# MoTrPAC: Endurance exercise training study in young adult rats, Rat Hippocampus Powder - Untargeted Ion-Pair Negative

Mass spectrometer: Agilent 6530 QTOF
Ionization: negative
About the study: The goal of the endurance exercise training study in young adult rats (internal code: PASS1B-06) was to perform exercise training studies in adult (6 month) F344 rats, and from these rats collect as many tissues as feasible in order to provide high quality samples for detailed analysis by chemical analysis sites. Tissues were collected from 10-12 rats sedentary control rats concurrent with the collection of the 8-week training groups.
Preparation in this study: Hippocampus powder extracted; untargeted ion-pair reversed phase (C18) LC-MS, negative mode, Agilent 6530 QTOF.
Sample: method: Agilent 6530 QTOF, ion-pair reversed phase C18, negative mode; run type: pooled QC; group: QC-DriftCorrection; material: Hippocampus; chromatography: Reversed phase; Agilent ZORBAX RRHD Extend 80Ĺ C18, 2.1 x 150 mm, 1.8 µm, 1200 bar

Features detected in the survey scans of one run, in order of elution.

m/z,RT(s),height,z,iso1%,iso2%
656.952,10,1.0e3,-,-,-
482.982,17,1.0e3,-,-,-
234.975,21,2.3e3,-,-,-
310.202,22,2.8e3,-,-,-
616.921,25,1.3e3,-,-,-
117.929,25,1.2e3,-,-,-
558.958,27,1.1e3,-,-,-
510.936,31,1.1e3,-,-,-
217.854,36,1.1e3,-,-,-
552.885,40,1.1e3,-,-,-
398.980,40,1.1e3,-,-,-
610.911,46,1.1e3,-,-,-
616.925,47,1.2e3,-,-,-
574.949,51,1.6e3,-,-,-
99.926,51,1.4e3,-,-,-
576.938,52,1.2e3,1,35,-
558.967,53,1.1e3,-,-,-
416.979,53,1.1e3,-,-,-
216.854,54,4.6e3,-,-,-
201.026,62,5.2e3,-,-,-
283.029,62,4.2e3,-,-,-
627.012,62,3.4e3,-,-,-
545.012,62,3.3e3,-,-,-
551.032,62,2.5e3,-,-,-
562.983,62,2.4e3,-,-,-
726.987,62,2.3e3,-,-,-
1022.922,62,1.8e3,-,-,-
858.917,62,1.4e3,-,-,-
1132.937,63,3.4e3,-,-,-
1036.894,64,3.1e3,-,-,-
774.912,64,3.0e3,-,-,-
1108.942,64,2.0e3,-,-,-
1147.878,65,3.4e3,-,-,-
201.038,66,4.5e3,-,-,-
480.014,66,3.2e3,-,-,-
774.957,66,2.9e3,-,-,-
1134.936,66,2.3e3,-,-,-
1064.942,67,4.8e3,-,-,-
846.016,67,4.7e3,-,-,-
1060.953,67,4.6e3,1,35,-
